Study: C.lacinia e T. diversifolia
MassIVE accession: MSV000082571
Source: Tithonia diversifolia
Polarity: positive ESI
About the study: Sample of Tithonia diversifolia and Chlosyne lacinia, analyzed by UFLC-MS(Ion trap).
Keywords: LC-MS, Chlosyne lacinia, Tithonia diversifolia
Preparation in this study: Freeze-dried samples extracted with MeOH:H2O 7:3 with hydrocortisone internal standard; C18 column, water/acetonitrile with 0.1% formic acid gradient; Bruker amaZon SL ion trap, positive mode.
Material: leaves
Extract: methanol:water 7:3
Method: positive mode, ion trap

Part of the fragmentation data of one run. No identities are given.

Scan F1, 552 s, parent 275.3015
above 10% of base peak: 215.2171, 197.1773, 173.1929, 233.2220, 155.1631, 157.1024, 135.1622, 169.0825 | below 10%: 171.1824, 247.2157, 229.1692, 257.0858, 185.2191

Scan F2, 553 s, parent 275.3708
above 10% of base peak: 215.2107, 187.1937, 159.1620, 173.1981, 155.1915, 233.2292, 197.1796 | below 10%: 169.1413, 157.2012, 133.1682, 129.1657, 171.1765, 182.1940, 147.1651, 141.1286

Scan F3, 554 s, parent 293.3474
above 10% of base peak: 275.2576, 215.2152, 187.2124 | below 10%: 173.1563, 159.1524, 233.1971, 171.2141

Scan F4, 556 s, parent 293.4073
above 10% of base peak: 275.2047, 215.2326, 187.2064 | below 10%: 145.1139, 159.1629, 173.2046

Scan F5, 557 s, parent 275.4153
above 10% of base peak: 215.2265, 187.2419, 173.2129, 145.1627, 155.1532, 171.1777, 197.1606, 233.2422, 133.0721, 169.1173 | below 10%: 177.2108, 153.1795, 117.1475

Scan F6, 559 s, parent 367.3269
above 10% of base peak: 243.1679, 261.1924, 201.1852, 215.1690, 219.1471, 155.1409, 197.1443, 233.2407, 173.1488, 225.2331 | below 10%: 279.2282, 216.1485, 183.2050, 171.2090, 145.1902, 163.1483, 147.1171, 191.0998, 175.2039, 199.0785, 141.9916, 169.1829

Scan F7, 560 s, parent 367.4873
above 10% of base peak: 261.1895, 243.1602, 219.1633, 215.2036, 201.1695, 173.1515, 197.1844, 233.1694, 161.1702, 279.1856 | below 10%: 183.1301, 159.1597, 187.1044, 175.1868, 217.1780, 169.1733, 225.1912, 244.2873, 125.0986, 205.1167, 339.1168

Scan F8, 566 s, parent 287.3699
above 10% of base peak: 153.0999, 244.2108, 137.0546, 129.1170, 161.1339, 217.1159 | below 10%: 135.1734

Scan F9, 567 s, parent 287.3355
above 10% of base peak: 245.1164, 203.9927, 241.1794, 153.0545, 117.1450 | below 10%: 161.1761

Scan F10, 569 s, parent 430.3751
above 10% of base peak: 231.1583, 273.1432, 189.1656, 255.1686, 377.2024, 359.1742, 248.1004, 227.2218, 207.2063, 291.2094, 273.3331, 266.1377, 187.1353, 137.1753 | below 10%: 145.1168, 237.1476, 172.1370, 213.1315, 249.1418, 230.1320, 229.1237, 212.0938

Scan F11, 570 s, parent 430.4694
above 10% of base peak: 273.1943, 231.1614, 189.1554, 255.1746, 377.2037, 359.1585, 207.1649, 248.1962, 187.2022, 127.1380, 230.1611, 245.2032, 191.1791, 213.2374, 266.1644, 175.1248 | below 10%: 249.1728, 227.2042, 161.1573, 199.1795, 145.1267, 229.1662

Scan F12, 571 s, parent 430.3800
above 10% of base peak: 273.1791, 189.1740, 255.2147, 231.1627, 377.1642, 359.1937, 248.1302, 161.1594 | below 10%: 187.1237, 127.0780, 175.1805, 207.1529, 266.1835, 237.1222, 212.1119, 243.1421, 291.2255, 341.1023, 213.0265, 248.9843, 225.1028, 331.3046

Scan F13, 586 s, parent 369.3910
above 10% of base peak: 263.2004, 245.1814, 281.1983, 217.1835, 227.1766, 199.2345, 203.1844, 201.1980, 235.2112, 171.2189, 219.1801 | below 10%: 191.1746, 181.2184, 163.1213, 185.1894, 157.1422, 161.2102, 173.1361, 187.1628, 351.2213, 207.2260, 193.1469

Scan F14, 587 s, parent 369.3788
above 10% of base peak: 281.2255, 263.2054, 245.2170, 217.2206, 199.2032, 227.1750, 201.2153, 235.2009, 173.1485, 219.1791 | below 10%: 203.1416, 157.1787, 191.1772, 161.1823, 181.2189, 193.0897, 145.1650, 183.2353, 189.1642, 151.0976, 129.1442, 143.1568

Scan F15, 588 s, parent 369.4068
above 10% of base peak: 281.1981, 263.1887, 245.2279, 217.1929, 199.1728, 227.1869, 201.1797, 171.2009, 175.1089, 219.1731 | below 10%: 173.2051, 161.1468, 203.2258, 191.1882, 221.2161, 189.2310, 157.1727, 235.2291, 155.1829, 149.1174, 181.1609, 147.1378

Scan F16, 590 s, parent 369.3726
above 10% of base peak: 281.2030, 245.1453, 263.1413, 227.1688, 217.2497, 157.1628, 171.1862, 199.1528, 175.2176, 219.1752, 193.1239, 201.2187 | below 10%: 137.1168, 147.1718, 195.0420, 173.0592, 133.0545, 163.1171, 125.0857, 299.1165

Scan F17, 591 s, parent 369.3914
above 10% of base peak: 245.1651, 281.1817, 263.2082, 217.2074, 227.1502, 199.2137, 201.2299, 173.1521, 203.1777, 219.2595, 165.2019, 175.1595, 185.1205 | below 10%: 191.1304, 155.1878, 181.2106, 221.2487, 171.0812, 195.1642, 157.1924, 235.2693, 161.1613

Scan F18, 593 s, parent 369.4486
above 10% of base peak: 263.2032, 281.1902, 245.1749, 217.2118, 199.2242, 227.1703, 203.2400, 219.1915, 201.1750, 171.2107, 181.2352, 235.0898, 173.1351 | below 10%: 175.1500, 185.1789, 147.1538, 119.1438, 137.0859, 351.2895, 131.1450, 350.9628, 157.1768

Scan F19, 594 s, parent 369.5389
above 10% of base peak: 281.2088, 263.1699, 245.1823, 201.1711, 199.1875, 217.2163, 219.0999, 227.1838, 203.1908, 193.1898 | below 10%: 173.1873, 191.1508, 171.1036, 166.1550, 183.1607, 181.1969, 149.1576, 155.1482, 175.1161, 235.2107, 143.1794, 187.1484

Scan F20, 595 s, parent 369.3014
above 10% of base peak: 281.2057, 263.2171, 245.1404, 217.1798, 227.2109, 199.1815, 191.1558, 201.0178, 219.1541, 333.2524, 201.2128, 221.2473 | below 10%: 151.1073, 207.1239, 209.1556, 189.1601, 181.2108, 173.2231, 143.0858, 175.1802, 185.2085, 203.2018

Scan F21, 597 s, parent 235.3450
above 10% of base peak: 147.1840, 121.1394, 157.1460, 135.1167, 217.2425, 171.1898, 143.1792, 117.1525, 159.1384 | below 10%: 184.2101, 129.1395

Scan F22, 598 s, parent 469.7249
above 10% of base peak: 433.4190, 235.2214, 217.2485, 451.4290, 199.1547 | below 10%: 157.1168, 171.2108, 452.3979, 161.2109

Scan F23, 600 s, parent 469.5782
above 10% of base peak: 433.3562, 451.3819, 235.2371, 217.2004, 199.2421, 234.8668, 157.1480, 363.1792 | below 10%: 159.1477, 311.2423

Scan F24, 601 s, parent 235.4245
above 10% of base peak: 157.1293, 189.1629, 161.1487, 119.1561, 145.1748, 147.1474, 135.1790, 173.2150, 175.0542 | below 10%: 217.2409, 149.1140, 199.1451

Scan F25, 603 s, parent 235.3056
above 10% of base peak: 133.1725, 119.1170, 147.1712, 161.1914, 157.0196 | below 10%: 143.0236, 103.1161, 123.1171

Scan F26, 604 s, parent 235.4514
above 10% of base peak: 189.0933, 161.1619, 199.1480, 143.1659, 217.2569, 135.1795

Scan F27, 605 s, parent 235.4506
above 10% of base peak: 189.2337, 159.1044, 161.1272, 139.1484, 199.2141, 175.0858, 217.2364, 145.1482, 202.2104 | below 10%: 135.1469

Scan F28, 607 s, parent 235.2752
above 10% of base peak: 171.1816, 217.2411, 161.1308, 175.1854, 157.1334, 133.1510, 189.1146, 149.0545, 131.1751, 156.0323, 145.1577

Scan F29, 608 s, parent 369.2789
above 10% of base peak: 263.1403, 281.2249, 245.1665, 217.1789, 227.1305, 199.1803, 191.1365, 203.1009, 189.2024, 175.1837, 333.2974, 207.2661, 185.1861, 219.1573, 201.2025 | below 10%: 163.1731, 173.1881, 143.1294, 235.1693, 332.2109, 133.1482, 183.1504

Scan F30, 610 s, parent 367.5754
above 10% of base peak: 261.1920, 243.1354, 215.1842, 279.1707, 167.1715, 233.1893, 187.2013, 197.1694, 225.1537, 169.2154, 199.2146, 173.1646, 207.1972, 219.2116 | below 10%: 179.0516, 349.2007, 113.1541, 159.1691, 183.0454, 165.1837, 313.2626, 198.2264

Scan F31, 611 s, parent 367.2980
above 10% of base peak: 261.1836, 243.1509, 215.1807, 279.1896, 197.2084, 167.2030, 187.1562, 225.1799, 233.1782, 349.2119, 169.2045, 201.1871, 179.1308, 199.2004, 173.1960, 219.1938 | below 10%: 207.2074, 189.1677, 163.1666, 205.2021, 145.1608, 251.2040

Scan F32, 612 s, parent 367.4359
above 10% of base peak: 261.1804, 243.1797, 215.1971, 279.1723, 167.1745, 187.1615, 233.2190, 219.1563, 199.1617, 225.1734 | below 10%: 179.1572, 207.1723, 197.1848, 171.2130, 145.1884, 149.1920, 201.1614, 173.1927, 349.2756, 169.1119, 147.1394, 205.1476

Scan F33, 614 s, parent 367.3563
above 10% of base peak: 261.1817, 243.2044, 215.1576, 197.1764, 167.1586, 279.1722, 201.1782, 187.1781, 225.1646, 173.1375, 199.1891, 233.2142, 207.1397, 205.2034, 169.1909 | below 10%: 145.1487, 175.1474, 161.1593, 171.1640, 163.1984, 179.1119, 121.1389

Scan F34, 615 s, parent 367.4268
above 10% of base peak: 261.2003, 243.1568, 215.1765, 279.1935, 167.1349, 197.2092, 201.1442, 233.1856 | below 10%: 169.2040, 187.1455, 225.1211, 349.1656, 181.2267, 205.1825, 179.1973, 173.1847, 161.1450, 203.1794, 159.1683, 199.1732, 331.2177, 133.1586

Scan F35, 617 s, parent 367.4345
above 10% of base peak: 261.1855, 243.1737, 279.2273, 215.1763, 197.1535, 167.1443, 233.1773, 225.2197, 187.0937 | below 10%: 349.2694, 205.2552, 199.1677, 157.1152, 217.1590, 179.1683, 169.1852, 175.1927, 219.1711, 201.1586, 313.1591, 125.1255, 141.1302

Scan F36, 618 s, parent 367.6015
above 10% of base peak: 261.1599, 243.1453, 215.1724, 199.1993, 225.2393, 187.2126, 279.1503, 167.1282, 145.1656, 233.2267, 189.1829, 169.1750, 197.1063, 149.1931, 165.1411, 349.2288, 179.1569, 217.1420 | below 10%: 350.2733, 133.1170, 213.2108, 219.1584

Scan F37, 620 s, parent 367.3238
above 10% of base peak: 261.2079, 243.1390, 215.1808, 279.1585, 233.1362, 225.1313, 173.1531, 201.2464, 187.2395 | below 10%: 197.2278, 219.2159, 169.1840, 349.2107, 207.2139, 217.1491, 181.1384, 205.1339, 165.0893, 189.1495, 199.1730, 179.1498, 161.1335

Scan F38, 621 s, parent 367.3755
above 10% of base peak: 261.1971, 243.1473, 215.1781, 279.1934, 225.1825, 187.1772, 197.1985, 167.1700, 349.2343, 173.1818, 233.1829, 189.2125, 163.1512, 201.1131, 217.2232 | below 10%: 169.1486, 179.1745, 199.1950, 171.1656, 183.2039, 155.1688, 219.2306

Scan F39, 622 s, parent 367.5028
above 10% of base peak: 261.1819, 243.1743, 215.1628, 279.1640, 167.1594, 197.1682, 349.1861, 225.1520, 187.1750, 169.1893, 199.2281, 201.1510, 233.1887, 219.2261 | below 10%: 155.1069, 217.1839, 303.1796, 159.1246, 205.2423, 207.1484, 183.0857, 239.2419

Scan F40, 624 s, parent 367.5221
above 10% of base peak: 243.1263, 215.1913, 261.1527, 279.1680, 233.2193, 197.2056, 349.2687, 201.1844, 167.1219, 169.1376 | below 10%: 165.0997, 331.2421, 155.0233, 207.1546, 205.2030, 179.1860, 303.1480, 187.0779, 173.1229, 225.2592, 219.0856, 137.1791

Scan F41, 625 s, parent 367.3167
above 10% of base peak: 243.1564, 261.1200, 215.2049, 279.1776, 233.1157, 197.2135, 187.2100, 225.1536, 179.1285, 201.1572, 207.2171, 199.1933 | below 10%: 167.1339, 189.1998, 169.2112, 349.1754, 175.0316, 217.1635, 205.1668, 159.1793, 157.1403, 331.3116

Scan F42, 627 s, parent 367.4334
above 10% of base peak: 261.1637, 243.1723, 215.1480, 279.1655, 197.1851, 233.1352, 225.1473, 201.1786, 167.1943, 143.1428, 173.1567, 199.1489, 155.1540, 187.2038 | below 10%: 207.1650, 189.1621, 200.9335, 295.2734, 349.2048, 171.0569, 175.1553, 231.1776

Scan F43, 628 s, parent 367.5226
above 10% of base peak: 261.2076, 279.2091, 243.1137, 215.1442, 233.2590, 349.2149, 225.1675, 207.1555 | below 10%: 184.2107, 173.1345, 167.1707, 197.1600, 171.1397, 177.1170, 169.1326, 219.2067, 161.0760, 280.2421, 203.2438, 201.2367, 217.2161, 201.0274

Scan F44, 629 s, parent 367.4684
above 10% of base peak: 261.1594, 279.1831, 243.1656, 215.1957, 233.1283, 217.1693, 225.2086, 167.1583, 197.1828, 349.2702, 201.1813 | below 10%: 199.2291, 179.1704, 331.2426, 173.1449, 177.0975, 205.0263, 166.0908, 219.2129, 189.2410, 153.0702, 157.1349

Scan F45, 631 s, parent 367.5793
above 10% of base peak: 261.1666, 279.1569, 215.1928, 243.1870, 217.2369, 197.1678, 167.1588, 225.1769 | below 10%: 233.1874, 173.2103, 165.1620, 201.1662, 169.1964, 187.1500, 262.3197, 149.1471, 205.1459, 203.1580, 183.1527, 175.1027, 163.1527, 219.2273

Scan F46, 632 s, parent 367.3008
above 10% of base peak: 261.1705, 279.1943, 243.1733, 217.1929, 215.1711, 233.1859 | below 10%: 219.2237, 225.1741, 167.2069, 231.2406, 197.1952, 235.2497, 205.2156, 201.1337, 173.2177, 189.1219, 349.2473, 207.1251, 145.1455, 159.1963, 155.1333, 181.2201

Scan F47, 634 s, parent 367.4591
above 10% of base peak: 261.1808, 279.2181, 217.2002, 215.1370, 243.1681, 233.1978 | below 10%: 205.1932, 231.1388, 187.1320, 167.1770, 169.1660, 197.2052, 163.2062, 313.2109, 225.1330, 193.1169, 219.1788, 199.1862, 179.1974

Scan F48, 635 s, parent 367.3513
above 10% of base peak: 261.1616, 279.1839, 243.1677, 215.1487, 217.1834 | below 10%: 167.2049, 233.2189, 187.1479, 188.9670, 129.1307, 201.1714, 163.2014, 189.1838, 231.2399, 197.1677

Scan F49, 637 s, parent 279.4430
above 10% of base peak: 219.0894, 261.2194, 149.0961, 217.2016, 205.1272, 233.1838, 243.1419, 201.1566, 204.0872 | below 10%: 173.1805, 163.1294, 215.2037, 197.1323, 159.1526, 187.1698, 181.0857, 220.1169, 147.1328, 165.0792, 251.1856, 203.2107

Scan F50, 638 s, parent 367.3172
above 10% of base peak: 261.1543, 279.1936, 243.1516, 217.2213, 233.2889, 215.1693, 167.1835, 201.2145, 173.1838, 197.1174, 261.3293 | below 10%: 199.1824, 179.2207, 203.1116, 332.2107, 183.1987, 171.1876, 207.0858, 191.2396, 205.2342, 265.2119, 143.1855

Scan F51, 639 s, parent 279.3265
above 10% of base peak: 219.1356, 149.1389, 261.2042, 205.1305, 243.1539, 173.1253 | below 10%: 217.1927, 201.1310, 232.2108, 215.2609, 187.0827, 223.2068

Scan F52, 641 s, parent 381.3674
above 10% of base peak: 243.1788, 215.2154, 261.1861, 219.1839, 197.2370, 275.1967, 201.1171, 187.2209, 161.1895, 225.1910, 279.1015, 233.2010, 173.1743, 199.2411 | below 10%: 175.1673, 181.1338, 247.2045, 143.1904, 203.1251, 179.0487, 171.1944, 371.6797

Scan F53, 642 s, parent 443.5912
above 10% of base peak: 277.1983, 365.2495, 425.2563, 259.1851, 319.2088, 337.2396, 227.2192, 241.2123, 181.1133, 199.2146, 407.3263, 399.2540, 245.1837, 207.1962 | below 10%: 231.2107, 209.1480, 393.2653, 365.4309, 263.2097, 157.1805, 347.2650, 217.1071

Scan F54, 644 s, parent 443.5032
above 10% of base peak: 277.1887, 365.2428, 259.2145, 425.2792, 337.2689, 245.1944, 227.1534, 407.2767, 319.2513, 241.1706, 199.2026, 209.1349 | below 10%: 399.2814, 207.2102, 393.2998, 231.1276, 400.1831, 383.3047, 203.2075, 364.7238, 189.1141

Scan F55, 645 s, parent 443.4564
above 10% of base peak: 277.2148, 365.2641, 259.2174, 227.1465, 425.2738, 199.2019, 207.1920, 319.2117, 337.1832, 241.2196, 245.1718, 181.2052, 407.2618, 399.2535 | below 10%: 393.2299, 347.2164, 333.1775, 209.1393, 231.1615, 337.3256, 263.2192

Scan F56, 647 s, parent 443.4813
above 10% of base peak: 277.2015, 365.2619, 259.2179, 425.3007, 181.2259, 245.1934, 337.2526, 227.1961, 241.1703, 199.2035, 207.2103, 319.2261 | below 10%: 399.3316, 407.3012, 209.1927, 217.2440, 263.1609, 249.2336, 393.3517, 177.1352, 147.1687, 355.2736

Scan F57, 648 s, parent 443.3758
above 10% of base peak: 277.2237, 365.2612, 259.1919, 425.2956, 181.1531, 241.2256, 319.2161, 199.1962, 245.2195, 209.1487, 407.2372, 227.2088 | below 10%: 207.2340, 337.2392, 347.3045, 399.2753, 393.3026, 177.1355, 217.1711, 276.7370, 231.1228

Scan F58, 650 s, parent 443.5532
above 10% of base peak: 277.2208, 365.2527, 259.2156, 425.2800, 181.1704, 319.2058, 337.1766, 249.1785, 393.1190, 209.1464, 199.2414, 227.1806, 241.1867, 207.2393, 245.2305 | below 10%: 407.2563, 231.1874, 217.2417, 399.2359, 318.8631, 171.1794, 203.1481

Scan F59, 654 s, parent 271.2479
above 10% of base peak: 247.1171, 225.1818, 228.9922, 175.2101 | below 10%: 163.1141, 139.1784

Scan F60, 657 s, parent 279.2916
above 10% of base peak: 219.0979, 149.1568, 205.1352, 201.1841 | below 10%: 261.2260, 206.1482, 187.0856, 223.0859

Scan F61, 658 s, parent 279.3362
above 10% of base peak: 219.1004, 149.0916, 205.0987, 201.1218 | below 10%: 217.2214, 191.0547, 199.1937, 243.1398, 167.1046, 215.2665

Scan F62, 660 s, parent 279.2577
above 10% of base peak: 219.1321, 149.1089, 205.1161 | below 10%: 199.1904, 204.8964, 261.1680, 260.1618, 201.1479, 233.1797, 149.1964, 187.0543, 167.0227

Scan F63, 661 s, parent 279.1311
above 10% of base peak: 149.1071, 219.0844, 201.1283, 205.1918, 189.2095, 217.2283, 223.1515 | below 10%: 204.9551, 187.1793, 161.1481, 234.2774, 260.0547, 156.2025
